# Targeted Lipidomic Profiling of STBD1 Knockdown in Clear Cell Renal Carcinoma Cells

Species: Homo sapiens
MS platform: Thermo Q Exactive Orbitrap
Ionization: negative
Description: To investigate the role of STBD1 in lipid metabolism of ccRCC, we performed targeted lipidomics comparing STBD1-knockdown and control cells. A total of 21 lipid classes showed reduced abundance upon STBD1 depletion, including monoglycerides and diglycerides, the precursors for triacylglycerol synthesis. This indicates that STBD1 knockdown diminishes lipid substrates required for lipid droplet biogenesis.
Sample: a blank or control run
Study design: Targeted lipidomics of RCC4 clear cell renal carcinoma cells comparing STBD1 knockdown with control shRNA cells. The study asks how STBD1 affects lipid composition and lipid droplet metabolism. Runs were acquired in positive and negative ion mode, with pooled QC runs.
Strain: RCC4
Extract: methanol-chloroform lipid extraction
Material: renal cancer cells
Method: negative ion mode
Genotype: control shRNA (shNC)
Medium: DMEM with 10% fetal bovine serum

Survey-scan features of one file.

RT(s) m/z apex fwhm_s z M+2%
557 874.4731 6.8e4 10 1 40
557 942.4598 4.3e4 15 - -
557 446.9059 3.4e4 23 - -
557 233.1544 2.5e4 24 - -
557 327.2177 2.1e4 21 - -
557 930.4976 2.0e4 10 - -
557 257.8192 1.9e4 18 - -
558 384.9354 7.0e4 26 - -
558 796.5122 6.4e4 10 - -
558 946.5790 6.1e4 10 1 -
558 520.9103 4.5e4 21 - -
558 904.6088 4.2e4 10 - -
558 310.9312 3.9e4 26 - -
558 514.8932 2.7e4 18 - -
558 747.5662 1.9e4 20 - -
560 843.5914 9.3e4 15 1 -
560 842.5317 7.4e4 8 - -
560 229.8739 5.9e4 16 - -
560 221.8421 4.1e4 24 - -
560 306.9194 4.0e4 7 - -
560 979.5632 2.7e4 7 - -
560 374.9066 2.5e4 7 - -
560 207.1385 2.2e4 18 - -
560 255.8221 1.7e4 16 - -
560 345.1918 1.5e4 10 - -
560 265.8507 1.4e4 8 - -
561 957.5697 8.4e4 8 1 -
561 948.5941 7.1e4 8 - -
561 911.5745 3.7e4 8 - -
561 213.0765 1.8e4 16 - -
561 227.0923 1.5e4 7 - -
563 768.5323 8.9e4 8 1 36
563 836.5195 7.8e4 6 - -
563 255.2329 3.1e4 28 - -
563 233.1028 2.8e4 24 - -
565 792.5152 1.0e5 10 1 -
565 1002.5217 9.1e4 18 - -
565 674.5119 7.2e4 8 - -
565 225.8970 3.4e4 26 - -
566 766.5029 8.5e4 10 - -
566 1076.5247 8.3e4 23 1 -
566 998.5083 6.3e4 10 - -
566 1539.1405 6.2e4 6 - -
566 211.1335 3.1e4 18 - -
568 201.1447 9.5e4 11 - -
568 864.5324 9.3e4 15 - -
568 1700.1295 8.3e4 13 1 -
568 229.1443 7.6e4 76 - -
568 1571.1068 7.6e4 13 - -
568 1070.5084 4.7e4 16 - -
568 986.5433 4.3e4 11 - -
568 249.1466 4.2e4 10 - -
568 248.8014 4.1e4 6 - -
568 271.1916 4.0e4 41 - -
570 918.5547 9.7e4 10 1 -
570 213.1128 6.6e4 28 - -
571 816.5566 9.9e4 6 - -
571 779.7624 6.3e4 10 - -
571 341.2334 6.2e4 73 - -
571 843.5369 6.0e4 16 - -
571 780.7208 5.4e4 11 - -
571 577.4548 5.3e4 29 - -
571 249.9703 5.2e4 88 - -
571 247.1186 3.5e4 86 - -
573 242.1760 8.3e4 15 - -
573 863.5346 5.2e4 29 - -
575 802.5611 1.2e5 19 - -
575 1658.1579 1.1e5 11 1 53
575 793.5545 5.6e4 10 - -
575 1726.1444 5.6e4 6 1 -
576 960.5495 9.4e4 11 - -
576 956.5367 8.0e4 18 - -
576 847.5837 7.4e4 11 - -
576 830.5107 7.1e4 8 - -
576 1028.5366 6.1e4 15 - -
576 803.6210 5.3e4 11 - -
576 221.0244 5.2e4 64 - -
576 829.5861 5.1e4 6 - -
576 244.6585 4.6e4 8 - -
576 225.8969 3.8e4 16 - -
578 884.5041 1.0e5 8 - -
578 700.5260 7.2e4 23 - -
578 1024.5223 5.4e4 16 1 -
578 243.1964 2.3e4 90 - -
579 815.5644 4.7e4 18 - -
579 952.4927 4.3e4 7 - -
579 948.5947 3.4e4 13 - -
579 800.5600 3.2e4 6 - -
579 758.4954 3.2e4 6 - -
579 844.5680 2.2e4 6 - -
581 1102.5405 9.6e4 10 1 29
581 877.5818 9.1e4 10 1 -
581 957.5374 6.2e4 15 1 -
581 890.5494 5.5e4 23 - -
581 1096.5241 5.0e4 13 - -
581 1170.5284 4.0e4 6 - -
581 726.5911 3.8e4 6 - -
583 754.5401 4.7e4 13 - -
583 842.5894 2.8e4 6 - -
583 289.8857 2.2e4 11 - -
583 362.9408 2.1e4 7 - -
583 396.8914 2.0e4 10 - -
583 446.9061 2.0e4 8 - -
584 792.5789 1.2e5 7 - -
584 776.5833 8.1e4 13 - -
584 860.5049 7.3e4 7 - -
584 862.5966 3.8e4 12 - -
586 988.4735 9.2e4 8 1 -
586 842.4687 7.3e4 13 - -
586 914.4708 5.8e4 11 - -
586 910.4589 5.4e4 6 1 -
586 864.6347 4.0e4 10 - -
586 215.0921 2.8e4 16 - -
586 233.1545 2.5e4 27 - -
586 295.2281 2.4e4 13 - -
586 257.1395 2.1e4 47 - -
586 588.8983 1.6e4 7 - -
588 774.4834 1.1e5 8 1 44
588 1532.8836 9.0e4 6 1 -
588 1502.1191 5.0e4 15 1 -
588 846.4829 4.2e4 8 - -
588 1365.9736 2.2e4 16 - -
589 892.4847 5.4e4 8 - -
589 1460.0700 5.2e4 8 1 -
589 896.4997 4.8e4 11 - -
589 964.4867 3.6e4 10 - -
589 211.0972 3.5e4 24 - -
589 849.5855 2.9e4 6 - -
591 231.9314 9.6e4 88 - -
591 824.4990 8.8e4 10 1 63
591 1532.0696 8.1e4 8 - -
591 1528.1337 5.3e4 8 1 53
591 1482.0527 3.6e4 6 - -
591 843.4707 3.6e4 11 - -
591 894.4862 3.6e4 8 - -
591 1596.1184 2.9e4 11 - -
591 281.2490 2.6e4 11 - -
591 802.5974 2.5e4 28 - -
591 962.4756 2.4e4 18 1 -
591 237.1084 2.1e4 16 - -
591 485.3482 1.4e4 21 - -
591 309.2073 1.4e4 15 - -
592 872.4987 1.0e5 10 1 -
592 940.4850 9.9e4 10 1 -
592 1508.0669 9.0e4 8 1 -
592 827.5190 8.4e4 11 1 -
592 712.5290 6.5e4 19 1 -
592 1004.4610 5.3e4 16 - -
592 1576.0564 5.0e4 8 1 -
592 924.5065 5.0e4 10 1 -
592 851.5162 4.8e4 8 - -
592 895.5015 4.3e4 10 - -
592 1076.4600 3.6e4 10 - -
592 1001.4544 3.6e4 10 - -
592 890.4704 3.4e4 10 - -
592 249.1687 3.3e4 6 - -
592 257.8192 2.1e4 51 - -
592 317.8306 1.8e4 23 - -
594 936.4735 8.3e4 16 1 45
594 1082.4757 6.5e4 15 1 -
594 840.5130 5.5e4 8 - -
594 1008.4723 5.5e4 13 1 -
594 862.4951 4.1e4 10 - -
594 248.7796 3.5e4 8 - -
594 1006.4606 3.0e4 8 - -
594 1150.4635 2.9e4 11 - -
594 289.1294 2.1e4 18 - -
594 255.1966 2.1e4 85 - -
596 903.5962 7.4e4 8 - -
596 1069.4423 3.0e4 8 - -
596 996.5181 3.0e4 7 - -
596 299.2594 2.8e4 29 - -
596 856.5250 2.6e4 11 - -
596 473.3060 2.5e4 24 - -
596 1218.4527 2.2e4 10 - -
596 206.9421 2.0e4 15 - -
597 1072.4467 3.2e4 8 - -
597 688.5286 2.8e4 10 - -
597 635.5375 2.5e4 6 - -
597 727.5462 2.4e4 23 - -
597 254.9263 2.0e4 23 - -
597 1144.5104 1.7e4 13 - -
597 907.6272 1.7e4 10 - -
599 829.7635 1.0e5 8 1 -
599 819.7343 7.8e4 6 1 -
599 944.7429 6.0e4 6 - -
599 943.7403 5.3e4 8 - -
599 846.7532 4.9e4 6 1 -
599 683.4428 4.9e4 6 - -
599 610.5228 4.8e4 6 - -
599 396.8912 1.9e4 26 - -
599 487.3223 1.9e4 20 - -
599 656.8852 1.9e4 23 - -
599 267.8481 1.5e4 8 - -
599 899.5442 1.3e4 10 - -
600 792.5792 7.6e4 10 1 -
600 830.5555 5.4e4 8 1 -
600 860.5646 2.3e4 6 - -
600 379.2684 1.7e4 10 - -
600 402.8854 1.5e4 8 - -
602 738.5443 5.7e4 10 1 -
602 859.5211 3.6e4 6 - -
602 904.5001 3.5e4 8 - -
602 248.9843 3.1e4 18 - -
602 219.0872 2.3e4 24 - -
602 1036.4662 2.3e4 10 - -
602 207.8364 2.0e4 28 - -
602 328.1688 1.9e4 13 - -
602 331.1767 1.6e4 18 - -
602 237.1083 1.2e4 8 - -
602 365.8879 1.1e4 18 - -
604 856.5687 9.7e4 13 1 -
604 832.5053 9.1e4 8 1 -
604 924.5962 9.1e4 13 1 -
604 1046.4937 8.4e4 10 1 -
604 900.4915 6.3e4 10 1 -
604 838.5962 6.0e4 13 1 -
604 924.5551 4.8e4 11 1 -
604 238.8915 4.4e4 47 - -
604 1114.4818 4.3e4 6 1 -
604 968.4790 3.9e4 8 1 -
604 306.9378 3.7e4 132 - -
604 812.6566 3.5e4 6 - -
604 828.5766 3.5e4 31 - -
604 972.4890 3.3e4 8 - -
604 803.5643 3.1e4 15 - -
604 1040.4749 3.0e4 6 - -
604 326.2209 2.9e4 18 - -
604 927.5087 2.1e4 6 - -
604 846.5794 1.8e4 6 - -
604 810.5612 1.6e4 18 - -
604 840.5752 1.6e4 23 - -
604 847.5488 1.5e4 16 - -
604 299.2230 1.4e4 25 - -
604 572.8528 1.4e4 18 - -
605 1261.8154 6.9e4 12 - -
605 792.5187 6.1e4 8 1 -
605 1022.5538 5.1e4 11 1 -
605 992.5849 4.2e4 15 1 -
605 215.8682 4.1e4 20 - -
605 876.5504 3.4e4 13 - -
605 1090.5417 2.8e4 11 1 -
605 800.5588 2.5e4 6 - -
605 1182.4690 2.2e4 13 - -
605 992.5411 2.0e4 12 - -
605 225.1492 1.8e4 16 - -
605 499.3644 1.7e4 19 - -
605 271.1553 1.1e4 23 - -
607 866.6285 1.1e5 26 1 -
607 954.5673 8.4e4 13 1 -
607 808.5625 3.9e4 16 - -
607 603.5707 3.3e4 6 - -
607 248.9866 3.3e4 15 - -
607 493.2423 3.0e4 18 - -
607 844.7241 2.4e4 8 - -
607 934.6160 1.9e4 26 - -
607 1012.5269 1.8e4 7 - -
607 308.9165 1.6e4 25 - -
607 213.0150 1.6e4 16 - -
609 842.5959 8.7e4 6 - -
609 912.5954 8.3e4 15 1 15
609 613.5166 6.9e4 5 - -
609 980.5821 5.0e4 11 1 -
609 582.8811 2.9e4 25 - -
609 473.3060 2.7e4 25 - -
609 1036.5308 2.6e4 13 - -
609 950.6126 2.2e4 11 - -
609 860.5045 1.8e4 8 - -
609 1158.5275 1.6e4 12 - -
609 209.0819 1.4e4 12 - -
609 296.8907 1.4e4 13 - -
609 1116.5574 1.3e4 8 - -
609 227.1649 1.2e4 6 - -
610 900.5555 1.2e5 11 1 33
610 865.5808 1.1e5 7 1 19
610 968.5426 5.3e4 12 1 50
610 850.6406 3.5e4 7 - -
610 933.5733 3.3e4 13 - -
610 822.5385 3.3e4 10 - -
610 882.5842 2.5e4 18 - -
610 958.5182 2.2e4 8 - -
610 950.5695 2.1e4 13 - -
610 205.8393 2.1e4 25 - -
610 368.8896 1.9e4 25 - -
610 862.5352 1.8e4 11 - -
610 436.8777 1.7e4 36 - -
610 299.0023 1.6e4 15 - -
610 507.8763 1.3e4 18 - -
610 1094.4927 1.2e4 10 - -
610 285.2437 1.0e4 11 - -
612 959.5851 8.9e4 8 1 -
612 754.5534 3.8e4 20 1 -
612 1027.5719 3.4e4 7 - -
612 704.5601 3.0e4 10 - -
612 890.5275 3.0e4 10 - -
612 892.6438 2.3e4 11 1 -
612 1116.4945 2.1e4 10 - -
612 367.9072 2.0e4 39 - -
612 962.5273 1.8e4 10 - -
612 800.6257 1.5e4 8 - -
612 1095.5598 1.5e4 7 - -
612 444.8916 1.5e4 12 - -
612 504.8648 1.4e4 15 - -
612 225.0769 1.2e4 13 - -
614 981.5259 5.0e4 8 - -
614 1048.5089 3.5e4 29 1 -
614 902.5076 3.3e4 8 - -
614 906.5158 2.6e4 8 - -
614 970.4955 2.2e4 7 - -
614 1042.4885 1.7e4 13 - -
615 1263.8303 1.0e5 8 1 -
615 780.5684 8.6e4 16 1 -
615 848.5557 7.0e4 15 1 33
615 1062.5467 5.0e4 16 1 -
615 1130.5338 3.0e4 11 - -
615 974.5027 2.8e4 7 - -
615 870.5628 2.7e4 7 - -
615 704.5247 2.0e4 7 - -
615 1076.5248 1.3e4 10 - -
617 994.5590 8.7e4 13 1 -
617 792.5540 7.2e4 8 1 -
617 1237.8152 6.4e4 6 - -
617 1176.7633 5.1e4 6 1 -
617 730.5769 4.6e4 12 - -
617 984.5290 3.4e4 13 1 57
617 1198.5236 2.3e4 13 - -
617 1011.5472 2.3e4 10 - -
617 294.9531 1.6e4 36 - -
617 1188.4937 1.4e4 10 - -
619 801.5740 6.3e4 8 - -
619 916.5431 4.9e4 13 1 62
619 908.6006 2.4e4 13 - -
619 1056.5282 2.0e4 8 - -
620 884.6000 7.5e4 23 1 -
620 1040.4651 7.0e4 13 1 -
620 866.5140 6.6e4 8 - -
620 904.5315 6.6e4 8 - -
620 301.1663 6.3e4 8 - -
620 952.5868 4.3e4 11 1 -
620 934.5024 3.2e4 8 - -
620 870.6237 2.7e4 15 - -
620 826.5136 2.6e4 8 - -
620 739.5483 2.5e4 13 - -
620 315.8336 2.4e4 73 - -
620 257.2123 2.3e4 65 - -
620 1365.9759 2.2e4 70 - -
620 210.0770 1.9e4 55 - -
620 845.4532 1.7e4 8 - -
620 471.3332 1.7e4 36 - -
620 943.5596 1.6e4 13 - -
620 421.2805 1.4e4 10 - -
622 826.4754 9.9e4 10 1 39
622 898.4746 7.9e4 10 1 -
622 894.4632 7.7e4 8 1 -
622 962.4488 4.5e4 8 - -
622 948.4883 4.1e4 11 1 45
622 1452.8964 3.8e4 6 - -
622 882.4977 3.6e4 13 - -
622 820.4845 3.4e4 10 - -
622 959.4431 3.1e4 8 - -
622 378.1535 2.9e4 16 - -
622 1034.4485 2.6e4 11 - -
622 868.6363 2.3e4 20 - -
622 853.4939 2.3e4 15 - -
622 229.1808 2.1e4 78 - -
622 229.1079 1.9e4 16 - -
622 200.9397 1.8e4 25 - -
622 251.0925 1.7e4 11 - -
622 345.1923 1.7e4 23 - -
622 1030.4385 1.6e4 11 - -
622 1176.4436 1.3e4 10 - -
623 808.5035 1.1e5 10 1 -
623 785.5074 7.3e4 16 1 -
623 835.5225 6.9e4 8 - -
623 1452.0803 5.2e4 6 - -
623 830.4865 4.9e4 10 - -
623 824.5444 4.8e4 13 1 -
623 944.4782 4.7e4 10 - -
623 880.5019 4.6e4 8 - -
623 966.4624 4.5e4 10 - -
623 1016.4761 4.4e4 10 - -
623 259.3493 2.9e4 8 - -
623 921.4808 2.6e4 10 1 -
623 814.5108 2.5e4 11 - -
623 239.2093 2.4e4 8 - -
623 243.1237 2.3e4 67 - -
623 373.2235 2.0e4 70 - -
623 309.1711 2.0e4 26 - -
623 800.4557 2.0e4 8 - -
625 876.4909 7.9e4 10 1 -
625 1022.4939 7.1e4 10 1 -
625 834.5188 4.5e4 11 - -
625 1090.4818 4.0e4 10 1 -
625 861.5366 3.9e4 7 - -
625 988.6943 3.5e4 5 - -
625 1108.4545 2.8e4 10 - -
625 1012.4654 2.5e4 15 - -
625 275.8796 2.2e4 85 - -
625 243.9529 2.1e4 26 - -
625 281.2123 1.6e4 15 - -
